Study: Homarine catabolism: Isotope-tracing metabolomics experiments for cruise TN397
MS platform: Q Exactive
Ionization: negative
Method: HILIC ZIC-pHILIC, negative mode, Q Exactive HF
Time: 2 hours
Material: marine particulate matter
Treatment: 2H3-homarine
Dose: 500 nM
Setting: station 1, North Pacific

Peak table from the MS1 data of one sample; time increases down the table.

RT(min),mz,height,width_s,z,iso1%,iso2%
20.80,110.0349,1.5e5,7,-,-,-
20.80,123.0553,1.4e5,12,-,-,-
20.80,107.0240,1.4e5,11,-,-,-
20.80,121.0509,1.4e5,11,-,-,-
20.80,130.0400,1.4e5,8,-,-,-
20.80,108.0192,1.3e5,7,-,-,-
20.80,121.0397,1.2e5,6,-,-,-
20.80,175.0617,1.1e5,8,-,-,-
20.80,157.0511,1.1e5,9,-,-,-
20.80,171.0669,9.4e4,8,-,-,-
20.80,69.0082,8.7e4,19,-,-,-
20.80,149.0460,7.9e4,10,-,-,-
20.80,147.0667,6.8e4,8,-,-,-
20.80,161.0460,6.8e4,9,-,-,-
20.80,116.0244,5.6e4,7,-,-,-
20.80,123.0189,5.6e4,7,-,-,-
20.80,189.0777,5.4e4,8,-,-,-
20.80,108.0556,5.4e4,8,-,-,-
20.80,120.0192,4.5e4,6,-,-,-
20.80,177.0774,4.3e4,8,-,-,-
20.81,90.0086,1.9e5,6,-,-,-
20.81,134.0349,1.7e5,5,-,-,-
20.81,105.0447,1.5e5,7,-,-,-
20.81,118.0400,1.2e5,9,-,-,-
20.81,133.0509,1.2e5,12,-,-,-
20.81,61.0269,7.3e4,34,-,-,-
20.81,186.0778,7.1e4,8,-,-,-
20.81,172.0623,5.9e4,7,-,-,-
20.81,144.0557,5.4e4,9,-,-,-
20.81,61.0430,4.7e4,16,-,-,-
20.81,135.0554,4.3e4,7,-,-,-
20.81,72.9919,4.2e4,16,-,-,-
20.81,110.0237,3.8e4,20,-,-,-
20.83,98.9657,4.4e5,20,-,-,-
20.83,61.0360,8.9e4,13,-,-,-
20.83,61.0087,6.2e4,38,-,-,-
20.86,61.0015,1.4e5,5,-,-,-
20.86,152.0457,5.3e4,18,-,-,-
20.94,61.9960,4.4e5,9,-,-,-
20.95,107.0352,4.2e5,6,-,-,-
20.95,130.0401,1.1e5,6,-,-,-
20.97,222.9296,3.7e4,17,-,-,-
21.03,174.9738,3.6e4,11,-,-,-
21.05,88.0392,3.6e4,11,-,-,-
21.11,211.9119,6.2e4,5,-,-,-
21.11,72.9919,4.0e4,8,-,-,-
21.11,212.2357,3.6e4,10,-,-,-
21.13,132.0557,4.2e5,6,-,-,-
21.13,145.0510,2.9e5,5,-,-,-
21.13,122.0349,2.8e5,7,-,-,-
21.13,148.0507,2.8e5,6,-,-,-
21.13,105.0447,2.4e5,7,-,-,-
21.13,120.0557,2.4e5,5,-,-,-
21.13,163.0617,2.2e5,6,-,-,-
21.13,136.0507,2.1e5,7,-,-,-
21.13,131.0353,2.1e5,5,-,-,-
21.13,130.0400,1.9e5,7,-,-,-
21.13,93.0082,1.8e5,7,-,-,-
21.13,121.0509,1.8e5,5,-,-,-
21.13,98.0236,1.7e5,29,-,-,-
21.13,118.0400,1.6e5,9,-,-,-
21.13,133.0509,1.5e5,8,-,-,-
21.13,107.0239,1.3e5,9,-,-,-
21.13,124.0506,1.3e5,18,-,-,-
21.13,157.0511,1.3e5,5,-,-,-
21.13,121.0397,1.2e5,7,-,-,-
21.13,150.0664,1.2e5,9,-,-,-
21.13,149.0460,1.2e5,4,-,-,-
21.13,159.0668,1.1e5,8,-,-,-
21.13,108.0192,1.0e5,9,-,-,-
21.13,175.0619,1.0e5,6,-,-,-
21.13,171.0668,1.0e5,6,-,-,-
21.13,125.0346,9.9e4,8,-,-,-
21.13,137.0347,9.8e4,8,-,-,-
21.13,147.0667,9.6e4,6,-,-,-
21.13,89.0133,9.6e4,6,-,-,-
21.13,172.0622,7.8e4,4,-,-,-
21.13,116.0243,7.7e4,6,-,-,-
21.13,138.0663,7.7e4,6,-,-,-
21.13,96.0556,7.3e4,8,-,-,-
21.13,162.0665,7.3e4,11,-,-,-
21.13,133.0397,7.2e4,6,-,-,-
21.13,144.0558,7.2e4,4,-,-,-
21.13,189.0776,6.7e4,8,-,-,-
21.13,67.0289,6.6e4,7,-,-,-
21.13,120.0193,6.4e4,6,-,-,-
21.13,84.0192,6.3e4,7,-,-,-
21.13,160.0509,6.2e4,4,-,-,-
21.13,186.0777,5.9e4,7,-,-,-
21.13,146.0350,5.5e4,6,-,-,-
21.13,94.0287,5.3e4,13,-,-,-
21.13,164.0458,5.2e4,8,-,-,-
21.13,98.0348,5.0e4,10,-,-,-
21.16,98.9657,3.7e5,37,-,-,-
21.16,110.0236,4.2e4,9,-,-,-
21.19,61.0019,1.4e5,9,-,-,-
21.30,61.0270,6.0e4,27,-,-,-
21.44,61.0430,4.9e4,13,-,-,-
21.45,145.0510,4.4e4,5,-,-,-
21.47,61.0368,7.0e4,17,-,-,-
21.50,61.0271,7.5e4,21,-,-,-
21.52,96.0556,3.9e4,15,-,-,-
21.55,264.9111,4.4e4,8,-,-,-
21.56,138.0664,3.9e4,7,-,-,-
21.58,263.9117,5.8e4,8,-,-,-
21.58,199.1699,3.9e4,71,-,-,-
21.66,61.9960,3.4e5,6,-,-,-
21.66,136.9391,2.6e5,6,-,-,-
21.66,121.0509,1.6e5,5,-,-,-
21.66,132.0558,1.6e5,3,-,-,-
21.66,122.0349,1.3e5,4,-,-,-
21.66,148.0507,1.0e5,5,-,-,-
21.66,136.0507,9.9e4,8,-,-,-
21.66,134.0350,8.7e4,5,-,-,-
21.66,78.9177,7.2e4,14,-,-,-
21.66,118.9410,6.4e4,5,-,-,-
21.66,61.0042,6.1e4,39,-,-,-
21.66,118.0400,5.9e4,4,-,-,-
21.66,157.0510,4.6e4,4,-,-,-
21.66,90.0086,3.8e4,18,-,-,-
21.70,61.0359,8.3e4,35,-,-,-
21.70,143.0705,3.8e4,20,-,-,-
21.77,121.0285,1.9e5,286,-,-,-
21.77,61.0087,9.1e4,12,-,-,-
21.80,61.0174,2.6e5,5,-,-,-
21.83,61.0085,9.4e4,4,-,-,-
21.83,61.0368,5.2e4,5,-,-,-
21.83,61.0430,4.1e4,23,-,-,-
21.85,157.0112,6.3e4,23,-,-,-
21.85,156.9423,4.6e4,23,-,-,-
21.91,94.9920,1.6e5,85,-,-,-
21.92,118.0400,4.7e4,12,-,-,-
21.92,90.0086,4.5e4,12,-,-,-
21.92,117.0910,3.7e4,38,-,-,-
21.94,107.0239,6.3e4,7,-,-,-
21.96,107.0352,2.4e5,6,-,-,-
21.96,92.0242,1.6e5,7,-,-,-
21.96,122.0349,1.1e5,7,-,-,-
21.96,136.0507,1.1e5,8,-,-,-
21.96,163.0618,9.1e4,11,-,-,-
21.96,121.0509,6.3e4,5,-,-,-
21.96,108.0192,5.4e4,7,-,-,-
21.96,159.0667,5.4e4,6,-,-,-
21.96,138.0664,3.7e4,7,-,-,-
21.97,61.0087,8.6e4,12,-,-,-
21.97,222.9296,4.9e4,19,-,-,-
22.00,135.9441,2.2e5,90,-,-,-
22.02,61.1152,1.9e5,8,-,-,-
22.02,109.9409,4.0e4,29,-,-,-
22.03,61.0268,7.1e4,19,-,-,-
22.05,68.0242,3.8e4,8,-,-,-
22.10,156.9423,4.2e4,14,-,-,-
22.11,61.0166,4.5e5,7,-,-,-
22.14,61.0087,9.0e4,12,-,-,-
22.14,113.0233,3.6e4,14,-,-,-
22.16,122.0349,1.0e5,4,-,-,-
22.16,72.9919,5.2e4,28,-,-,-
22.21,61.0368,4.2e4,7,-,-,-
22.24,61.0270,7.5e4,23,-,-,-
22.27,138.0664,4.3e4,13,-,-,-
22.28,136.0507,1.2e5,8,-,-,-
22.28,61.0043,6.9e4,4,-,-,-
22.28,84.0192,4.0e4,23,-,-,-
22.28,98.0348,3.6e4,6,-,-,-
22.32,137.9396,8.2e4,25,-,-,-
22.33,199.1698,3.6e4,11,-,-,-
22.38,61.0015,1.8e5,6,-,-,-
22.38,158.0157,3.7e4,50,-,-,-
22.39,107.0352,3.7e5,4,-,-,-
22.39,132.0557,1.7e5,11,-,-,-
22.39,148.0507,1.4e5,11,-,-,-
22.39,145.0510,1.3e5,4,-,-,-
22.39,118.0400,8.2e4,8,-,-,-
22.39,66.0084,7.9e4,11,-,-,-
22.39,149.0460,5.4e4,5,-,-,-
22.39,69.0082,5.0e4,8,-,-,-
22.39,175.0618,4.7e4,13,-,-,-
22.41,108.0191,6.7e4,7,-,-,-
22.41,171.0667,5.2e4,10,-,-,-
22.41,159.0667,4.3e4,23,-,-,-
22.41,109.9409,3.6e4,8,-,-,-
22.47,61.0271,6.4e4,7,-,-,-
22.49,214.0803,8.2e4,40,-,-,-
22.55,61.0175,2.7e5,13,-,-,-
22.55,211.9117,5.5e4,12,-,-,-
22.55,249.9704,4.2e4,22,-,-,-
22.57,145.0511,1.3e5,11,-,-,-
22.57,131.0354,1.2e5,8,-,-,-
22.57,110.0349,1.1e5,7,-,-,-
22.57,120.0557,1.1e5,13,-,-,-
22.57,88.0029,1.1e5,91,-,-,-
22.57,61.0368,5.9e4,11,-,-,-
22.57,159.0668,5.2e4,7,-,-,-
22.57,138.0663,4.2e4,15,-,-,-
22.58,107.0352,3.7e5,6,-,-,-
22.58,132.0558,2.0e5,7,-,-,-
22.58,136.0507,1.4e5,7,-,-,-
22.58,122.0349,1.3e5,7,-,-,-
22.58,105.0447,1.2e5,7,-,-,-
22.58,121.0509,8.2e4,13,-,-,-
22.58,157.0511,6.4e4,7,-,-,-
22.58,147.0667,3.6e4,14,-,-,-
22.60,61.0088,1.0e5,27,-,-,-
22.61,67.0289,4.7e4,12,-,-,-
22.61,61.2216,3.6e4,22,-,-,-
22.63,146.0350,3.7e4,7,-,-,-
22.72,61.0010,3.3e5,3,-,-,-
22.72,94.9920,1.4e5,28,-,-,-
22.75,61.0086,8.8e4,7,-,-,-
22.75,61.0271,7.8e4,18,-,-,-
22.82,107.0352,2.4e5,5,-,-,-
22.82,122.0349,9.5e4,10,-,-,-
22.82,107.0240,9.5e4,6,-,-,-
22.83,72.9920,4.2e4,15,-,-,-
22.85,61.0049,4.8e4,16,-,-,-
22.88,159.0109,3.8e4,13,-,-,-
22.88,116.0787,3.7e4,41,-,-,-
22.90,61.0087,1.0e5,7,-,-,-
22.93,129.0911,1.2e5,69,-,-,-
22.94,199.1700,4.0e4,14,-,-,-
22.96,61.0359,9.2e4,29,-,-,-
22.96,68.0242,4.5e4,7,-,-,-
22.96,177.0776,3.9e4,12,-,-,-
22.99,222.9297,3.6e4,24,-,-,-
23.00,214.0806,9.2e4,34,-,-,-
23.00,61.0430,3.8e4,8,-,-,-
23.02,144.9745,3.8e4,22,-,-,-
23.02,116.0343,3.6e4,13,-,-,-
23.04,156.9423,4.2e4,44,-,-,-
23.05,61.0087,1.2e5,12,-,-,-
23.05,148.0507,1.2e5,12,-,-,-
23.05,61.0267,7.9e4,13,-,-,-
23.05,115.0139,4.3e4,16,-,-,-
23.08,75.9934,4.4e5,371,-,-,-
23.08,156.9076,4.0e4,7,-,-,-
23.11,150.0300,3.9e4,12,-,-,-
23.14,158.0157,3.6e4,13,-,-,-
23.16,263.9118,5.8e4,17,-,-,-
23.16,61.0368,5.3e4,15,-,-,-
23.18,172.0067,4.7e4,40,-,-,-
23.18,199.1700,4.3e4,13,-,-,-
23.24,122.0349,2.8e5,17,-,-,-
23.24,121.0509,1.6e5,7,-,-,-
23.24,172.0622,4.0e4,7,-,-,-
23.28,94.0286,9.1e4,8,-,-,-
23.28,135.9817,5.3e4,22,-,-,-
23.28,222.9295,4.8e4,13,-,-,-
23.28,250.9222,4.7e4,27,-,-,-
23.30,134.9809,2.5e5,119,-,-,-
23.38,122.0349,3.8e5,8,-,-,-
23.38,61.0012,3.2e5,5,-,-,-
23.39,123.0189,1.0e5,10,-,-,-
23.39,120.9713,5.0e4,42,-,-,-
23.39,107.0371,4.1e4,24,-,-,-
23.41,157.0112,6.6e4,9,-,-,-
23.42,214.0805,8.2e4,37,-,-,-
23.44,122.0349,4.7e5,7,-,-,-
23.44,139.0504,9.6e4,17,-,-,-
23.44,190.0728,5.7e4,15,-,-,-
23.44,89.9797,3.9e4,11,-,-,-
23.46,133.0398,7.9e4,13,-,-,-
23.46,117.9277,4.5e4,15,-,-,-
23.49,98.0236,3.8e5,18,-,-,-
23.52,129.0911,1.2e5,9,-,-,-
23.52,61.0087,1.1e5,23,-,-,-
23.52,61.0359,7.0e4,7,-,-,-
23.53,248.9660,5.5e4,69,-,-,-
23.55,201.0779,5.0e4,27,-,-,-
23.58,186.0779,4.9e4,33,-,-,-
23.61,143.0704,4.5e4,92,-,-,-
23.66,129.0911,1.3e5,7,-,-,-
23.66,61.0270,8.9e4,22,-,-,-
23.66,93.0447,4.2e4,20,-,-,-
23.66,190.0616,4.2e4,14,-,-,-
23.67,133.0397,9.2e4,11,-,-,-
23.67,68.0242,5.1e4,24,-,-,-
23.67,94.0399,3.8e4,26,-,-,-
23.69,164.0823,5.1e4,12,-,-,-
23.69,108.0273,4.3e4,11,-,-,-
23.69,84.0208,3.8e4,10,-,-,-
23.69,192.0774,3.7e4,17,-,-,-
23.70,133.0509,1.9e5,45,-,-,-
23.70,61.9981,8.5e4,11,-,-,-
23.72,176.0573,4.0e4,14,-,-,-
23.75,160.0621,4.9e4,19,-,-,-
23.75,99.0439,3.8e4,6,-,-,-
23.77,61.0087,1.4e5,21,-,-,-
23.78,61.0174,3.9e5,17,-,-,-
23.78,149.0460,1.7e5,16,-,-,-
23.78,135.0384,5.4e4,17,-,-,-
23.78,127.0390,5.2e4,17,-,-,-
23.78,153.0661,4.4e4,21,-,-,-
23.81,61.0368,6.3e4,10,-,-,-
23.81,131.9905,4.2e4,13,-,-,-
23.81,165.0298,4.1e4,10,-,-,-
23.83,99.0189,4.7e5,30,-,-,-
23.83,61.0043,8.6e4,8,-,-,-
23.83,216.0889,4.5e4,34,-,-,-
23.83,120.9712,3.8e4,7,-,-,-
23.84,217.0727,4.4e4,16,-,-,-
23.87,129.0296,1.3e5,31,-,-,-
23.87,232.0839,4.5e4,8,-,-,-
23.87,135.0666,4.0e4,19,-,-,-
23.87,204.0887,3.7e4,7,-,-,-
23.89,142.0613,5.0e4,6,-,-,-
23.89,135.9817,4.8e4,20,-,-,-
23.91,80.0242,4.3e4,7,-,-,-
23.91,96.0444,4.0e4,17,-,-,-
23.92,140.0456,3.4e5,20,-,-,-
23.95,208.9495,5.3e4,59,-,-,-
23.95,188.0573,5.1e4,37,-,-,-
23.97,227.0575,4.2e4,18,-,-,-
24.00,124.0139,6.2e4,10,-,-,-
24.00,122.0430,4.7e4,13,-,-,-
24.00,160.0620,4.5e4,11,-,-,-
24.00,77.0134,3.8e4,6,-,-,-
24.01,133.9842,2.4e5,115,-,-,-
24.01,164.0822,4.8e4,31,-,-,-
24.03,85.0032,2.5e5,19,-,-,-
24.03,138.0663,2.0e5,38,-,-,-
24.03,61.0368,8.0e4,16,-,-,-
24.03,113.0233,7.2e4,27,-,-,-
24.03,283.6376,4.6e4,8,-,-,-
24.03,164.9387,4.6e4,76,-,-,-
24.03,176.0572,4.4e4,6,-,-,-
24.03,116.0787,4.3e4,14,-,-,-
24.03,123.0077,4.1e4,8,-,-,-
24.04,93.0334,3.3e5,50,-,-,-
24.04,93.0194,1.2e5,13,-,-,-
24.04,112.0141,1.1e5,11,-,-,-
24.04,68.0242,8.1e4,49,-,-,-
24.04,117.0198,7.2e4,32,-,-,-
24.06,124.0389,6.9e4,8,-,-,-
24.06,108.0273,4.9e4,22,-,-,-
24.06,115.0291,4.4e4,11,-,-,-
24.06,192.0773,4.2e4,10,-,-,-
24.06,117.0448,3.8e4,5,-,-,-
24.08,120.0557,3.2e5,46,-,-,-
24.08,61.9981,1.1e5,26,-,-,-
24.08,123.0301,1.0e5,27,-,-,-
24.08,172.0509,6.1e4,17,-,-,-
24.08,109.0144,5.6e4,55,-,-,-
24.08,84.0206,4.9e4,6,-,-,-
24.08,138.0381,4.1e4,6,-,-,-
24.09,118.0400,2.4e5,34,-,-,-
24.11,141.0006,1.1e5,16,-,-,-
24.11,121.0033,6.1e4,21,-,-,-
24.11,191.0933,4.9e4,8,-,-,-
24.11,143.0704,4.7e4,31,-,-,-
24.11,111.0303,4.6e4,8,-,-,-
24.12,210.0591,2.6e5,24,-,-,-
24.12,172.0067,5.8e4,20,-,-,-
24.12,163.0506,4.1e4,9,-,-,-
24.12,76.9968,4.1e4,10,-,-,-
24.14,94.0399,7.9e4,64,-,-,-
24.14,166.0251,6.0e4,11,-,-,-
24.14,127.0390,4.5e4,8,-,-,-
24.14,206.0680,4.5e4,7,-,-,-
24.15,139.0139,9.8e4,50,-,-,-
24.15,82.9598,8.4e4,30,-,-,-
24.15,75.0188,6.6e4,19,-,-,-
24.15,207.0521,5.4e4,8,-,-,-
24.15,76.9689,5.3e4,17,-,-,-
24.15,100.9981,5.3e4,5,-,-,-
24.15,199.0620,5.2e4,10,-,-,-
24.15,156.9423,4.6e4,23,-,-,-
24.15,114.0550,4.2e4,7,-,-,-
24.15,182.0273,3.6e4,4,-,-,-
24.17,61.0173,4.1e5,5,-,-,-
24.17,73.0283,2.7e5,183,-,-,-
24.17,112.9982,2.2e5,46,-,-,-
24.17,61.0088,1.9e5,22,-,-,-
24.17,61.0359,1.1e5,23,-,-,-
24.17,140.0344,4.9e4,28,-,-,-
24.20,61.0022,1.9e5,13,-,-,-
24.22,80.0130,5.8e4,7,-,-,-
24.22,61.0430,5.6e4,33,-,-,-
24.22,216.0889,5.1e4,15,-,-,-
24.22,227.0575,3.9e4,11,-,-,-
24.23,165.0775,5.7e4,56,-,-,-
24.23,109.0226,5.2e4,18,-,-,-
24.23,221.0678,4.1e4,13,-,-,-
24.23,114.0298,4.0e4,7,-,-,-
24.25,126.0299,2.3e5,57,-,-,-
24.26,123.0189,3.3e5,36,-,-,-
24.26,61.0088,1.6e5,12,-,-,-
24.26,117.0296,5.4e4,11,-,-,-
24.28,135.0554,1.2e5,36,-,-,-
24.28,103.0026,5.0e4,21,-,-,-
24.30,135.9442,4.7e4,24,-,-,-
24.30,116.0787,4.2e4,7,-,-,-
24.31,85.0283,1.2e5,84,-,-,-
24.31,214.0812,1.0e5,29,-,-,-
24.33,232.0838,6.8e4,29,-,-,-
24.33,106.0160,6.0e4,37,-,-,-
24.33,198.0226,4.6e4,10,-,-,-
24.34,141.0296,2.6e5,59,-,-,-
24.34,135.0190,1.8e5,29,-,-,-
24.34,124.0392,9.1e4,16,-,-,-
24.34,201.0778,7.6e4,36,-,-,-
